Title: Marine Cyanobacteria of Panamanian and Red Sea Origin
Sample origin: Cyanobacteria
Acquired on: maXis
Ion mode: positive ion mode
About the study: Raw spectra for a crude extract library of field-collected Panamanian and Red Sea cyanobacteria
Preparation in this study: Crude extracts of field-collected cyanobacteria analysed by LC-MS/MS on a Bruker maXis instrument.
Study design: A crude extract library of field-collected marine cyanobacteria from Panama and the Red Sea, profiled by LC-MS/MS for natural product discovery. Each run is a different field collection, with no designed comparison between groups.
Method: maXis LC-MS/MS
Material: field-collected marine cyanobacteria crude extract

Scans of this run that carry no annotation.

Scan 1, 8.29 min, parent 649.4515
(649.449,100); (646.513,2); (646.367,3); (528.234,3); (429.225,2); (427.270,2); (425.233,2); (413.258,2); (407.731,3); (401.224,2); (376.241,2); (362.286,3); (338.108,4); (337.104,3); (335.177,2); (331.255,2); (319.936,3); (311.176,2); (305.244,2); (297.225,2); (289.218,3); (223.204,2); (211.108,3); (210.092,4); (209.092,8); (185.077,2); (184.073,9); (163.090,4)

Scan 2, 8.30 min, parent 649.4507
(649.449,100); (542.360,2); (519.086,3); (427.299,2); (425.212,4); (396.727,2); (375.250,2); (373.259,2); (349.184,3); (347.256,3); (341.270,3); (338.108,5); (337.268,3); (337.102,6); (333.170,2); (327.047,2); (297.241,3); (288.224,2); (209.088,3); (199.090,2); (188.044,2); (185.076,3); (184.074,7); (179.076,2); (178.998,3); (167.139,2); (165.129,2); (163.086,2)

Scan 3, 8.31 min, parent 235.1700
(235.169,100); (233.188,21); (233.154,9); (233.076,8); (220.208,7); (215.180,9); (207.175,6); (204.086,5); (202.143,6); (202.106,6); (200.090,7); (179.142,12); (179.108,12); (178.129,5); (175.077,6); (165.131,6); (151.112,9); (149.130,6); (145.100,6); (137.129,6); (137.098,5); (137.065,6); (123.109,7); (122.097,6); (122.070,6); (120.079,9); (96.092,6); (49.075,6)

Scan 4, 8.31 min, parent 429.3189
(429.318,100); (427.291,3); (426.358,3); (413.332,5); (410.316,3); (409.306,11); (390.326,3); (339.225,9); (331.228,4); (329.194,5); (324.328,3); (299.195,6); (231.168,3); (224.212,4); (223.205,28); (221.200,6); (211.170,3); (211.148,5); (210.194,3); (209.190,15); (193.094,4); (184.078,5); (172.114,4); (163.113,5); (139.116,4)

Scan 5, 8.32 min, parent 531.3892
(531.386,100); (529.360,8); (424.785,8); (327.207,8); (325.276,8); (325.122,7); (323.253,9); (321.242,8); (312.260,10); (311.260,12); (310.251,8); (309.277,25); (307.253,16); (307.221,10); (305.236,12); (297.246,10); (294.271,8); (293.243,31); (262.197,8); (245.184,12); (239.203,12); (223.203,10); (210.106,8); (184.072,29); (158.075,9); (120.059,8); (117.069,8); (104.107,23)

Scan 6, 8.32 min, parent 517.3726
(517.368,100); (515.345,7); (515.299,10); (515.272,6); (514.419,5); (514.338,7); (496.868,8); (409.313,7); (353.133,13); (310.193,6); (309.281,9); (307.253,7); (301.147,9); (299.191,6); (298.241,9); (297.239,41); (294.288,15); (294.167,8); (293.242,6); (293.176,6); (279.228,6); (239.203,7); (235.168,8); (223.207,9); (184.071,10); (171.128,8); (104.104,8); (73.914,10)

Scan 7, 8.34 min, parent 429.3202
(429.315,100); (427.369,9); (427.326,16); (413.302,17); (411.313,14); (409.286,7); (395.314,8); (387.224,7); (369.240,7); (327.219,8); (311.297,9); (224.211,7); (223.204,31); (222.937,8); (221.185,7); (220.100,9); (209.190,12); (208.089,8); (200.118,8); (187.862,8); (184.074,11); (175.117,7); (167.985,10); (166.088,8); (153.129,7); (141.042,8); (119.087,8); (93.073,8)

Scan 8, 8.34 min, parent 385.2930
(385.291,100); (383.297,15); (383.229,13); (371.268,5); (367.359,5); (367.257,7); (365.213,6); (365.140,5); (345.236,5); (339.338,8); (332.228,7); (295.199,8); (254.137,5); (223.193,5); (181.042,9); (175.079,7); (153.054,5); (147.044,7); (137.006,7); (136.931,6)

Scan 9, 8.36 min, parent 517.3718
(517.370,100); (514.385,2); (513.320,2); (499.359,2); (499.216,2); (455.301,2); (445.270,3); (427.318,2); (347.116,2); (338.119,2); (337.102,1); (315.224,1); (310.278,2); (309.276,4); (301.147,2); (298.244,8); (297.240,32); (295.266,2); (295.216,3); (295.167,2); (294.177,2); (293.277,2); (293.245,8); (293.175,2); (281.245,2); (223.207,8); (184.068,3); (165.088,2)

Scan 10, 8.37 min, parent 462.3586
(462.357,44); (448.308,10); (416.364,8); (399.799,6); (399.328,6); (392.287,6); (371.253,6); (303.230,6); (294.318,15); (254.280,6); (245.188,18); (243.179,7); (241.203,8); (240.202,25); (239.199,100); (225.122,6); (224.207,18); (223.241,6); (223.206,45); (184.069,9); (183.136,18); (177.092,9); (175.076,11); (151.077,9); (150.169,6); (149.064,7); (137.058,10); (109.063,6)

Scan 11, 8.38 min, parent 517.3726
(517.370,100); (515.348,5); (489.497,3); (417.085,3); (313.205,3); (311.261,4); (309.274,4); (299.240,3); (299.157,4); (298.242,11); (297.240,100); (297.179,4); (295.223,5); (294.277,10); (294.248,3); (293.246,6); (293.205,4); (293.169,5); (281.277,3); (264.207,3); (239.201,4); (233.181,3); (224.205,3); (223.207,4); (184.077,4); (164.949,3); (149.133,3); (146.098,3)

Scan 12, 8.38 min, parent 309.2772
(309.274,100); (307.259,70); (307.226,18); (307.195,17); (306.275,16); (293.282,14); (293.243,13); (291.263,57); (290.274,19); (287.195,18); (286.178,20); (279.333,19); (269.285,15); (255.122,33); (251.204,16); (248.231,18); (247.255,16); (237.111,68); (223.203,12); (209.117,85); (193.195,15); (191.105,14); (153.057,17); (149.133,22); (137.011,21); (125.890,19); (111.045,11); (107.050,19)

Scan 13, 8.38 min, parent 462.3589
(462.358,57); (460.339,8); (448.322,7); (416.356,10); (371.316,5); (363.276,8); (362.782,7); (362.279,16); (352.651,5); (312.326,7); (294.317,9); (283.183,6); (260.189,8); (245.188,12); (243.174,6); (240.203,28); (239.200,100); (224.209,30); (223.205,74); (184.074,8); (183.138,28); (178.100,5); (175.108,7); (175.075,9); (163.076,8); (157.066,5); (146.069,6); (123.113,6)

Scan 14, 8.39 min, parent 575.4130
(575.412,100); (573.256,8); (573.159,8); (529.366,7); (465.376,8); (464.371,9); (444.750,6); (431.798,6); (424.805,7); (393.337,6); (376.237,6); (362.281,9); (357.286,5); (357.204,6); (355.145,6); (353.191,8); (351.242,9); (343.214,5); (337.110,6); (312.266,5); (309.195,6); (303.196,9); (297.240,31); (261.193,7); (242.183,6); (223.208,11); (153.165,6); (112.123,6)

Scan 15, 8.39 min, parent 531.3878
(531.386,100); (529.464,5); (529.367,6); (474.304,7); (419.224,5); (395.302,5); (336.042,6); (325.164,6); (312.276,8); (311.255,33); (311.200,6); (310.279,14); (309.278,38); (309.204,51); (308.272,6); (307.262,12); (307.215,5); (307.175,6); (297.239,10); (297.178,5); (296.261,5); (294.279,5); (291.181,6); (247.132,5); (245.190,8); (223.204,20); (184.070,10); (171.092,6)

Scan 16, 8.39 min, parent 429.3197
(429.317,100); (427.321,14); (427.210,4); (410.394,5); (409.291,4); (395.290,5); (381.253,4); (377.766,4); (357.235,3); (331.194,4); (304.267,4); (274.198,4); (225.188,4); (225.048,4); (224.203,13); (223.207,50); (216.891,4); (209.190,37); (209.156,3); (209.114,4); (173.098,4); (157.106,3); (153.130,4); (147.113,3); (145.099,5); (133.112,4); (125.096,6); (109.100,3)

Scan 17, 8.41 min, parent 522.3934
(522.390,100); (494.822,5); (409.792,6); (404.325,4); (381.191,5); (369.815,6); (339.111,5); (302.143,6); (301.213,8); (301.140,29); (299.239,5); (299.162,4); (298.245,22); (297.241,71); (271.269,4); (253.203,4); (239.205,6); (234.181,4); (224.203,5); (223.205,23); (186.079,8); (185.073,6); (184.073,34); (183.141,7); (161.145,5); (155.073,4); (124.999,13); (104.107,21)

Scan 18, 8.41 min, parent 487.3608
(487.360,100); (485.376,5); (447.279,5); (446.282,6); (445.260,5); (435.172,6); (395.339,5); (391.405,7); (385.837,7); (384.304,6); (358.242,5); (299.140,8); (268.197,10); (267.189,46); (265.167,7); (263.267,7); (263.201,11); (261.183,5); (245.188,10); (241.156,7); (224.210,4); (223.207,21); (217.173,6); (193.088,9); (173.124,6); (157.109,7); (151.069,5); (123.083,6)

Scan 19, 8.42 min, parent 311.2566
(311.255,100); (309.277,6); (309.203,16); (309.129,7); (293.244,5); (293.168,13); (292.277,5); (292.226,8); (289.186,6); (277.277,8); (259.248,6); (256.125,6); (255.162,8); (255.125,14); (248.149,7); (237.111,22); (223.169,7); (209.120,21); (197.133,7); (195.182,6); (191.104,5); (181.121,7); (178.073,6); (147.119,6); (137.128,5); (125.101,5); (121.104,5); (116.068,8)

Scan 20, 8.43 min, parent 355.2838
(355.282,100); (353.299,5); (353.208,14); (349.311,5); (340.352,6); (339.252,6); (337.242,5); (336.311,5); (331.306,23); (321.238,7); (315.239,5); (313.289,8); (304.742,7); (296.344,4); (295.278,9); (273.862,8); (259.184,7); (243.139,6); (210.074,7); (182.115,6); (165.066,6); (163.028,7); (155.108,5); (119.029,6)

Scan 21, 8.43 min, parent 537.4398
(537.435,44); (535.355,8); (534.388,7); (498.476,6); (477.318,7); (440.286,6); (420.275,6); (407.682,6); (364.286,7); (355.313,7); (317.208,7); (315.215,7); (311.261,7); (309.282,8); (298.291,6); (298.249,7); (297.238,12); (258.108,20); (223.204,12); (186.080,7); (185.079,9); (184.073,100); (179.147,7); (171.060,6); (166.063,9); (124.997,6); (121.103,10); (104.107,21)

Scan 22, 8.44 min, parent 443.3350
(443.333,100); (441.330,8); (425.916,6); (313.196,6); (311.244,6); (285.139,8); (275.181,5); (239.196,6); (231.175,12); (231.102,9); (224.210,13); (223.899,4); (223.204,80); (209.119,5); (187.143,6); (167.140,5); (153.129,6); (144.087,4); (125.093,7)

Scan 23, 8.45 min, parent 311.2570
(311.255,100); (309.277,12); (309.235,12); (309.197,6); (296.181,5); (295.194,4); (294.182,4); (293.183,3); (291.268,11); (291.197,4); (281.240,3); (273.258,6); (255.124,6); (253.219,4); (237.114,15); (230.169,5); (210.111,4); (209.185,5); (209.117,24); (197.085,5); (191.106,7); (169.097,7); (164.079,4); (153.058,4); (149.059,4); (135.118,5); (125.058,4); (123.099,5)

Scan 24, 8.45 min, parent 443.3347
(443.332,100); (441.309,7); (441.273,5); (441.219,7); (425.330,7); (423.352,4); (409.312,5); (401.269,4); (281.210,6); (239.196,6); (235.198,5); (226.157,6); (224.200,7); (223.205,54); (223.169,6); (223.096,4); (221.191,4); (213.132,6); (210.106,6); (209.195,5); (173.025,4); (139.121,6); (111.113,6)

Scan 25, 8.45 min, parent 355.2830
(355.281,100); (353.298,5); (353.245,10); (342.198,8); (335.298,6); (332.305,10); (331.300,21); (313.291,11); (297.229,6); (295.288,6); (295.182,5); (266.140,8); (265.025,7); (235.962,9); (163.102,6); (159.124,7); (147.121,9); (147.083,11); (137.098,9)

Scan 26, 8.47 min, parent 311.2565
(311.256,100); (309.282,8); (309.240,5); (309.133,3); (296.328,3); (293.277,2); (293.246,2); (293.169,6); (292.261,2); (291.272,4); (291.121,3); (290.728,3); (267.179,2); (256.127,2); (255.123,7); (237.113,12); (233.190,2); (223.208,2); (222.112,2); (210.119,3); (209.116,10); (192.109,2); (191.104,4); (181.131,3); (177.092,2); (163.036,3); (153.057,4); (109.024,3)

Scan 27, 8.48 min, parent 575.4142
(575.411,100); (573.474,4); (573.358,4); (515.304,4); (513.322,5); (453.805,5); (449.317,5); (411.801,6); (399.767,5); (351.257,4); (350.180,5); (337.280,5); (335.253,5); (333.284,6); (311.256,8); (303.198,4); (299.247,10); (299.159,4); (299.106,5); (298.244,42); (297.238,99); (297.142,4); (252.274,5); (237.213,5); (232.071,5); (184.073,9); (149.123,6); (123.114,5)

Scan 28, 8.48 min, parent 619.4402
(619.436,100); (616.391,5); (505.845,6); (417.203,6); (409.311,6); (349.219,8); (348.199,5); (347.127,7); (344.265,6); (343.232,6); (337.107,11); (335.175,5); (333.163,8); (331.227,5); (312.258,10); (311.253,9); (308.042,6); (307.121,6); (299.246,5); (297.243,7); (279.216,6); (257.069,6); (254.089,6); (223.199,6); (186.135,6); (184.073,7); (173.090,6); (162.993,6)

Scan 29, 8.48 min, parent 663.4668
(663.462,100); (660.403,10); (615.404,7); (519.331,9); (502.375,7); (425.301,11); (421.328,9); (397.757,9); (389.248,13); (388.244,37); (387.283,8); (376.242,22); (374.222,12); (374.151,7); (371.165,9); (333.167,10); (311.255,12); (298.239,6); (297.237,19); (296.189,9); (251.134,7); (184.073,15); (176.107,15); (175.108,9); (154.952,9); (119.087,8)

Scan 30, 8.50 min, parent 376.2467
(376.245,100); (374.333,7); (373.312,11); (359.255,5); (347.260,40); (319.288,6); (273.181,9); (263.198,7); (195.119,10); (191.146,10); (178.130,5); (175.149,5); (165.087,11); (158.152,8); (149.096,7); (149.060,19); (149.020,7); (140.088,10); (139.069,10); (135.081,7); (133.084,12); (130.998,9); (107.084,10)

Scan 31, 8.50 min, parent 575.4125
(575.413,100); (573.385,9); (515.305,12); (456.308,6); (437.367,5); (407.820,8); (339.260,5); (337.161,8); (334.172,6); (313.128,6); (311.256,20); (301.129,5); (298.243,17); (297.241,43); (290.283,6); (285.146,6); (281.197,5); (269.284,5); (261.247,6); (261.109,9); (258.116,6); (223.204,7); (184.077,8); (146.980,7); (123.116,6); (119.083,6); (111.115,5); (104.111,10)

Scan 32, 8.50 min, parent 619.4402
(619.436,100); (532.369,8); (510.402,5); (479.790,7); (463.268,7); (452.793,7); (367.280,5); (347.249,5); (346.261,7); (341.264,8); (338.099,5); (337.190,5); (337.106,8); (335.218,8); (333.171,5); (321.246,7); (312.255,9); (311.257,10); (307.254,11); (297.239,7); (289.273,5); (239.126,7); (213.085,6); (184.075,5); (149.022,6); (107.089,6)

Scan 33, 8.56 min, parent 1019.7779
(1019.772,49); (1017.747,4); (638.093,4); (581.321,3); (574.382,5); (552.391,9); (534.369,3); (532.371,7); (525.414,3); (513.396,3); (512.396,13); (511.396,32); (511.093,3); (510.392,100); (492.368,6); (473.371,3); (473.296,3); (345.081,5); (279.183,4); (184.071,6); (144.064,5); (105.108,3); (104.106,21)

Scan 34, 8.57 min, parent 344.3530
(344.351,100); (342.379,9); (342.318,8); (342.251,5); (341.266,6); (326.335,14); (281.201,8); (267.266,9); (241.079,8); (201.163,8); (177.166,10); (124.085,8)

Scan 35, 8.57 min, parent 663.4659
(663.464,100); (661.418,6); (660.384,9); (617.393,5); (578.243,6); (529.356,8); (528.355,4); (483.411,6); (375.284,6); (363.228,7); (357.271,11); (355.280,12); (355.227,5); (337.104,6); (320.128,7); (319.079,7); (311.255,14); (305.235,7); (291.162,7); (275.097,4); (185.077,7); (184.074,26); (147.018,7); (146.981,6)

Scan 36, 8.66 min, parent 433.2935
(433.290,100); (431.254,10); (413.313,10); (403.262,9); (402.264,10); (401.269,24); (386.340,10); (370.242,11); (369.243,24); (347.279,9); (328.087,9); (293.158,9); (293.130,10); (282.690,8); (271.137,9); (257.190,6); (235.138,7); (223.206,17); (211.147,6); (201.028,9); (184.068,7); (147.117,12); (143.092,9); (140.044,8); (135.083,6); (125.001,9); (109.111,11); (106.898,9)

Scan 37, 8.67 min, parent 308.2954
(308.295,100); (306.276,84); (306.144,16); (291.259,17); (290.272,19); (290.244,17); (289.278,27); (283.992,19); (269.180,15); (255.125,27); (252.233,24); (250.942,18); (249.221,14); (237.114,36); (209.115,39); (182.159,18); (154.118,19); (153.054,27); (151.148,17); (149.092,19); (149.021,24); (126.090,29); (122.097,31); (121.097,35); (111.117,15); (105.072,31); (97.111,17); (70.097,19)

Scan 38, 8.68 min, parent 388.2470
(388.247,100); (386.379,3); (386.286,3); (385.282,3); (351.276,2); (341.172,4); (334.274,2); (328.226,2); (308.734,3); (295.256,2); (287.191,2); (276.150,3); (276.118,6); (275.199,3); (225.125,3); (209.133,2); (194.120,6); (184.075,11); (176.107,5); (150.104,3); (149.096,2); (149.021,9); (133.105,3); (125.142,3); (122.106,2); (121.102,2); (111.045,2); (105.072,2)

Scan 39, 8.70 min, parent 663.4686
(663.464,100); (660.468,9); (630.380,7); (488.177,8); (417.239,7); (393.204,5); (389.246,9); (388.245,21); (383.162,7); (378.298,5); (377.301,6); (357.239,6); (337.101,7); (334.167,4); (328.224,7); (323.099,7); (311.254,14); (189.124,6); (184.073,21); (176.105,7)

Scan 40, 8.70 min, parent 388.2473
(388.245,100); (373.191,3); (350.280,3); (347.247,3); (343.192,5); (295.199,3); (290.240,4); (221.130,4); (194.117,7); (191.142,3); (184.074,5); (181.155,5); (171.116,3); (167.031,3); (157.090,4); (149.023,12); (148.111,3); (123.119,4); (105.069,8)

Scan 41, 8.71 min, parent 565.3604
(565.356,100); (563.451,13); (563.254,9); (547.350,16); (545.376,7); (473.789,9); (473.306,6); (453.860,8); (407.278,8); (385.432,7); (382.754,7); (343.220,6); (341.178,6); (329.237,7); (312.255,14); (311.259,22); (302.209,8); (301.676,6); (301.132,9); (293.682,7); (278.128,7); (258.043,7); (229.133,7); (215.182,9); (193.119,7); (184.073,22); (133.100,6); (124.076,7)

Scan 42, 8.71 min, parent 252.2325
(252.231,100); (250.221,19); (235.238,9); (235.167,11); (233.127,6); (220.206,7); (219.209,8); (209.125,9); (196.168,6); (182.157,8); (166.162,9); (155.111,7); (150.125,6); (149.123,5); (138.098,8); (121.102,6); (109.098,7); (108.089,7); (93.068,6)

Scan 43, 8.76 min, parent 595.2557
(595.255,39); (592.385,5); (568.250,3); (567.242,5); (536.234,6); (535.235,15); (508.240,4); (507.235,4); (464.222,3); (463.207,5); (462.206,3); (435.213,4); (401.269,4); (385.225,4); (357.273,3); (353.136,3); (337.104,3); (333.177,3); (329.160,3); (313.262,5); (312.257,8); (311.257,100); (305.247,11); (293.122,3); (184.073,6); (168.083,4); (155.108,4); (145.103,4)

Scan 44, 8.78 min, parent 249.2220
(249.220,100); (247.203,24); (208.197,13); (193.127,7); (180.144,7); (175.151,9); (173.041,9); (167.143,10); (161.135,10); (161.107,8); (160.118,8); (154.123,6); (149.134,8); (149.093,13); (147.115,6); (146.999,8); (138.128,8); (137.093,6); (136.088,8); (135.114,6); (130.075,11); (126.102,9); (125.098,8); (122.070,10); (121.100,10); (109.102,11); (107.081,8); (95.084,8)

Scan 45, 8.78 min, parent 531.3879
(531.385,100); (529.381,3); (529.324,6); (517.220,3); (469.780,5); (416.184,5); (415.794,4); (389.266,4); (333.176,3); (323.263,4); (312.255,14); (311.315,5); (311.256,41); (297.238,6); (295.165,3); (293.161,3); (259.201,7); (238.219,3); (223.208,6); (210.225,5); (209.228,5); (184.072,7); (124.997,4); (104.107,5)

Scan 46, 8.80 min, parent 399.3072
(399.306,100); (397.306,19); (383.244,5); (382.270,6); (379.299,11); (363.308,5); (361.278,6); (361.202,7); (351.266,6); (325.267,5); (307.203,4); (285.141,6); (283.191,5); (276.270,6); (260.172,6); (257.151,5); (253.202,6); (228.143,7); (199.203,7); (199.075,7); (193.205,6); (193.098,6); (188.056,7); (184.071,12); (147.118,5); (145.102,5); (111.117,6); (90.946,6)

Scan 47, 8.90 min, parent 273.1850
(273.185,100); (271.193,37); (253.252,7); (231.168,6); (230.218,17); (229.221,8); (213.219,14); (203.105,7); (202.098,12); (189.090,17); (184.075,14); (175.114,8); (163.112,10); (159.080,13); (154.989,9); (149.058,6); (147.081,5); (133.102,6); (119.088,7)

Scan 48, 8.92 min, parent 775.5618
(775.555,26); (758.550,10); (756.584,10); (639.812,6); (591.567,7); (589.541,5); (492.723,7); (491.084,6); (483.356,4); (470.285,9); (467.249,7); (465.262,5); (430.416,5); (422.770,7); (409.371,7); (355.283,5); (337.108,5); (333.164,9); (185.075,7); (184.073,100); (168.077,9); (149.031,7); (138.093,6); (135.116,5); (125.000,8)

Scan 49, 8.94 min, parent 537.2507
(537.248,100); (535.328,5); (535.235,10); (534.399,8); (510.258,10); (510.211,7); (509.253,26); (481.223,5); (477.180,6); (463.235,7); (450.194,8); (449.194,5); (448.216,4); (437.232,7); (436.221,8); (435.217,8); (421.195,8); (411.281,6); (410.246,7); (409.238,5); (393.215,6); (311.252,5); (301.235,7); (301.175,10); (301.135,9); (184.071,17); (116.104,5); (104.106,19)

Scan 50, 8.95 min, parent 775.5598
(775.557,26); (773.626,7); (773.378,9); (772.466,9); (592.575,10); (591.572,10); (491.064,9); (489.087,8); (487.295,5); (481.292,5); (461.277,6); (437.303,10); (389.283,8); (377.324,8); (351.249,7); (337.098,5); (300.285,5); (276.234,6); (259.159,7); (200.191,7); (185.074,8); (184.073,100); (177.135,7); (168.084,6); (157.094,6); (131.088,6); (124.997,10); (104.107,7)

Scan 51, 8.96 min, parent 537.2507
(537.249,100); (535.401,5); (535.237,8); (510.255,10); (509.252,20); (508.231,5); (481.271,7); (480.209,4); (449.202,5); (437.238,7); (436.177,6); (435.299,6); (435.214,7); (429.313,5); (421.205,5); (417.219,4); (408.177,4); (303.157,5); (301.222,6); (301.139,15); (299.200,5); (289.217,4); (237.221,7); (184.074,12); (180.062,5); (125.001,4); (104.106,9); (98.984,5)
